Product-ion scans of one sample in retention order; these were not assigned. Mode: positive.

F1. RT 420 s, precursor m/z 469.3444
**WEAK** 340.3521
**MEDIUM** 452.4314 451.5278 410.2452 408.9666 331.2716
**STRONG** 411.3711 117.1200

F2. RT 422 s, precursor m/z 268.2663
**WEAK** 256.1703 236.2562 232.2649 207.1656 113.1428
**MEDIUM** 241.0222 222.1441 99.0364
**STRONG** 251.2699 250.2623 240.2399 212.2046 209.2545

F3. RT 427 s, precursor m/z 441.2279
**WEAK** 422.7675 291.2672
**MEDIUM** 431.6761
**STRONG** 432.4351 315.1925

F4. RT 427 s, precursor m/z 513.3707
**WEAK** 495.5229 271.3173
**MEDIUM** 454.0688
**STRONG** 455.2680 375.2616

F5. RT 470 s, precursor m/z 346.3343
**WEAK** 285.3271 163.1487 153.1415 150.1620 139.1445 136.1272 123.0194 122.1052 114.0815 112.0659 111.0734 109.1209 107.1311 98.0809 93.1238 83.1147 81.0659 79.0763
**MEDIUM** 328.3033 271.3189 253.2760 173.1597 172.1665 157.2050 149.1598 135.0455 121.1032
**STRONG** 298.3112 286.2743 272.2911 254.2821 156.1452

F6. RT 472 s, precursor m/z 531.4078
**WEAK** 531.4078 186.0787
**MEDIUM** 512.3943 185.0779 105.1107
**STRONG** 184.0743 104.1075

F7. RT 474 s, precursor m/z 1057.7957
**MEDIUM** 511.3915
**STRONG** 529.4020 184.0743 104.1075

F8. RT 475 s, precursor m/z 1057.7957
**WEAK** 543.4261 528.7275
**MEDIUM** 632.4802 511.4196
**STRONG** 529.6893

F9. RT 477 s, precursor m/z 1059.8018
**WEAK** 513.3984 511.3922 492.3105 186.0791
**MEDIUM** 512.3942 185.0783 105.1109
**STRONG** 531.4094 530.4059 529.4025 184.0745 104.1076

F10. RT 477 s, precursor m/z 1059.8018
**WEAK** 551.3369 544.4179 543.3074 513.3776
**MEDIUM** 634.4539 633.4887 632.4783 512.3854 511.3511
**STRONG** 531.3671 530.3664 529.3612

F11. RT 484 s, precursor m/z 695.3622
**WEAK** 587.5367 585.6854 580.5394 574.6254 537.0513 520.4313 511.4663 502.6947 487.7233 454.7296 451.3929 401.2158 337.2212 299.1941 267.2234 219.1720
**MEDIUM** 678.5452 634.7294 633.3979 610.2568 607.5337 602.6201 572.5743 552.0880 531.4409 506.4626 505.4933 501.4349 477.3967 246.8105 184.0253
**STRONG** 677.7266 676.6108 635.3828 621.5837 613.3263

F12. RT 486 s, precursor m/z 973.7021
**WEAK** 912.7753 486.4864
**MEDIUM** 469.3445 346.3466
**STRONG** 487.3837

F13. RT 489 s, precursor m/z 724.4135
**WEAK** 680.4794 679.5780 678.0663 675.5764 666.4438 580.4100 538.2141 431.2897 399.3533 336.2840 297.2310 228.0120 193.0997
**MEDIUM** 663.7925 637.4308 311.3056
**STRONG** 707.3980 706.3134

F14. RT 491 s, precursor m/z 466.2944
**WEAK** 386.3294 368.3176 176.9926
**MEDIUM** 448.2841 195.0039 120.9667
**STRONG** 466.2943 346.3347

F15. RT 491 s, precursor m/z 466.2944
**WEAK** 449.3830 386.3528 194.9603 120.9428
**MEDIUM** 368.3994
**STRONG** 448.3624 346.4044

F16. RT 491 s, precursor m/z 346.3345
**WEAK** 327.3734 159.1330 114.1069 113.0936 105.1326 88.1000 85.9977 85.0901 83.0988 79.1020
**MEDIUM** 286.2772 270.2850 268.3172 252.2112 191.1813 173.0844 172.1921 153.1179 149.1392 136.1191 133.0586 123.0941 122.0056 111.1254 110.1438 109.1428 107.1288 97.1181 96.0526 93.1170 81.0710
**STRONG** 328.2708 272.2132 254.2859 135.1534 121.1376

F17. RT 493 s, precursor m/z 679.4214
**WEAK** 401.2157 309.1813
**MEDIUM** 662.4634 661.3735
**STRONG** 679.4182

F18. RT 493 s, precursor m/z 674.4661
**WEAK** 655.3590 644.0469 615.3849 569.4824 544.0797 510.1802 490.2071 460.3248 379.7287 323.2046
**MEDIUM** 639.5059 613.1562 583.2559 531.3462 527.3334 489.2073
**STRONG** 657.4196 656.5356 601.2886 600.2308 589.3207 545.2543

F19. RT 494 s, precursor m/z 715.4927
**MEDIUM** 679.1725 671.5645 652.0558 641.2925 635.4697 612.3601 603.0824 571.4692 555.5475 545.4098 540.4319 530.3389 527.4651 525.3483 469.3383 439.1847 408.9205 397.0119 391.0143 324.9556 314.3182 287.0895 173.1491
**STRONG** 698.2325 697.3158 657.5852 633.5733 630.0936 623.5192 551.3510 477.2047 459.3490 411.1540 407.2516 281.1534 194.0285

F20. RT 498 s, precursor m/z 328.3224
**WEAK** 117.0736
**STRONG** 328.3227

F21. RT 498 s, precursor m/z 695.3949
**WEAK** 651.4807 638.3472 632.3842 597.5879 543.3595 537.5534 494.8104 449.2617 437.4086 390.3427 375.0532 263.2718 195.1698 184.1862 177.0774
**MEDIUM** 678.6223 635.5231 634.4099 627.2196 619.2927 610.5164 588.5057 571.4651 553.5688 547.6647 531.5176 507.2469 505.5865 362.9724 284.3468 255.1605
**STRONG** 677.0968 639.3065 637.3063 613.3281 552.2610

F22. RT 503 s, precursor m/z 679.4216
**WEAK** 619.3674 618.5007
**MEDIUM** 661.2590
**STRONG** 662.4182

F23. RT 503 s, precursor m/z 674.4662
**MEDIUM** 638.3402 631.4320 624.6757 616.2546 601.4571 598.3702 586.4844 583.4466 575.3979 534.3115 532.3262 522.3775 516.3402 475.2209 461.1974 459.3466 354.1707 353.2910 350.3273 269.2857
**STRONG** 657.4718 656.5886 655.9139 639.5243 615.3950 614.4088 613.1597 600.8030 592.3527 589.2793 545.3478 531.4007 527.6451 504.4966 455.4921 297.2455

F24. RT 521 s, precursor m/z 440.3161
**MEDIUM** 421.4248 397.2548
**STRONG** 422.3232

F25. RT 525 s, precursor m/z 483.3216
**WEAK** 473.8610 447.3515 440.2795 432.0399 424.7310 422.3076 409.3627 395.2592 366.3711 351.1191 343.2840 327.3325 325.2115 313.2872 311.0852 168.1516 153.1621 125.1572 107.1083 105.1001
**MEDIUM** 425.3593 423.3934 401.0600 377.2417 199.1822 171.1176 104.0838
**STRONG** 466.5027 465.3150 227.0461

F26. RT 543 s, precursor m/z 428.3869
**WEAK** 383.7676 377.3109 371.0433 359.2100 347.0685 345.9848 315.7543 305.2041 302.2065 267.2009 265.1795 236.0161 196.2418 169.0645 146.9567 129.9604 128.0778 99.1030
**MEDIUM** 397.7074 394.3771 371.7154 370.2687 369.4199 368.2738 364.8143 350.3613 343.2491 325.2405 318.9462 314.0386 297.2951 284.2683 270.2500 164.1595
**STRONG** 411.3599 341.1170

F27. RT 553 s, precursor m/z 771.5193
**WEAK** 754.4278 698.3220 677.6840 674.9969 667.4677 642.4650 589.9641 583.3922 568.3461 561.4324 541.5431 535.1379 513.2225 498.3437 461.2529 449.4919 292.1647
**MEDIUM** 752.6282 727.3091 714.3757 712.7703 711.0703 689.6086 688.7122 651.5756 621.0606 612.0115 587.4346 586.4092 585.0184 484.3724 364.1577
**STRONG** 713.4870 673.3952 530.1461 529.2231

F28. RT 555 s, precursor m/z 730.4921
**WEAK** 695.7209 657.5497 639.5077 599.1409 489.1428 379.2685
**MEDIUM** 713.6699 656.7355 600.1613 545.3710 544.7430 527.3288
**STRONG** 601.2749 583.4103

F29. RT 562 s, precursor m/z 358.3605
**WEAK** 314.0943 269.2915 107.1113 88.9875
**MEDIUM** 341.4091 298.3724 296.3561 266.3249 88.0538
**STRONG** 339.3549 297.3325

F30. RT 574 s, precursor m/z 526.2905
**WEAK** 483.2483
**MEDIUM** 167.9806
**STRONG** 526.2905 465.2375

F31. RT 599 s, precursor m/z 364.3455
**WEAK** 347.0061
**MEDIUM** 345.4110
**STRONG** 346.4057 290.3546

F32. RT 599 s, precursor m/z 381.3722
**STRONG** 346.2615 340.9225 259.2650 232.7835 221.9144 219.9146 207.0403 204.9469 164.9450 127.9424 127.9317

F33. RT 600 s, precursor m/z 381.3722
**WEAK** 345.6650 306.2780 296.2560
**MEDIUM** 321.2121
**STRONG** 364.3430 363.3394

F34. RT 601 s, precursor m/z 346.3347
**WEAK** 328.3991 172.1616 149.0914 121.0602 111.1492 97.0938
**MEDIUM** 290.3041 253.3089 135.0680
**STRONG** 272.3242 271.3026 254.3008

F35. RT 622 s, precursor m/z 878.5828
**WEAK** 861.8275 860.6403 846.6903 806.3266 805.0419 796.6656 793.5431 792.6580 746.9174 721.6678 713.4747 693.9363 636.3836 619.4457 583.4868 575.9355 471.2277
**MEDIUM** 843.8338 805.6917 692.0353 675.5836 637.4739 605.6848 579.7226 578.6150 577.5775
**STRONG** 787.5738 749.6213 748.9570 747.8370 731.4875 693.3080 527.3249

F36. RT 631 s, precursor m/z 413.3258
**WEAK** 341.3738 331.1043 330.3976 253.2156 245.3009 227.1513 179.0179 123.0016
**MEDIUM** 383.4693 356.1057 340.3265 337.2992 332.0018 314.1084 313.1173 309.2850 283.1900 281.2321 258.1727 255.1919 223.1286 209.1821 187.1823 181.1788 129.1624
**STRONG** 396.4124 395.3140 355.3840 353.1612 344.9895 287.1386 279.1504 273.2844 268.9317 239.1695 203.1843

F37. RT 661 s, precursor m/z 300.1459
**WEAK** 282.2815 269.2686 268.2647 254.2946
**STRONG** 300.1461

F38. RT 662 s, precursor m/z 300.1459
**WEAK** 271.2353 267.1353 244.0835 195.1007 172.1648 137.1747 111.1294
**MEDIUM** 269.3170
**STRONG** 283.2508 282.1832 268.2245

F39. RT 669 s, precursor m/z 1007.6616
**WEAK** 890.5978 549.1970
**MEDIUM** 989.5012 970.7961 947.6220 939.5264 844.5502 835.3099 802.8851 783.6866 755.5273 701.7688 397.2516
**STRONG** 990.8532 963.6158 949.4872 938.4506 925.5431 922.3323 891.3122 810.6027 723.6470 655.2427 641.2769 571.3182

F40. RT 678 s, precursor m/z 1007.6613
**WEAK** 972.6738 963.5034 949.5936 939.7435 865.1805 751.0330 601.5187
**MEDIUM** 926.1090 891.7095 889.1318 888.2693 699.6730 286.9885
**STRONG** 964.4862 948.1249 925.2386 889.8506 843.3098 669.6696 654.8816 533.5967

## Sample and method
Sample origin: Homo sapiens
Instrument: LTQ Orbitrap Velos
Preparation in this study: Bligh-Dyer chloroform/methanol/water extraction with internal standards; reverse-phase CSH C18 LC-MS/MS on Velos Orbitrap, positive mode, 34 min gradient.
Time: 48 h
Strain: HEK293T
Treatment: viral protein orf10 plasmid
Material: cells
Project: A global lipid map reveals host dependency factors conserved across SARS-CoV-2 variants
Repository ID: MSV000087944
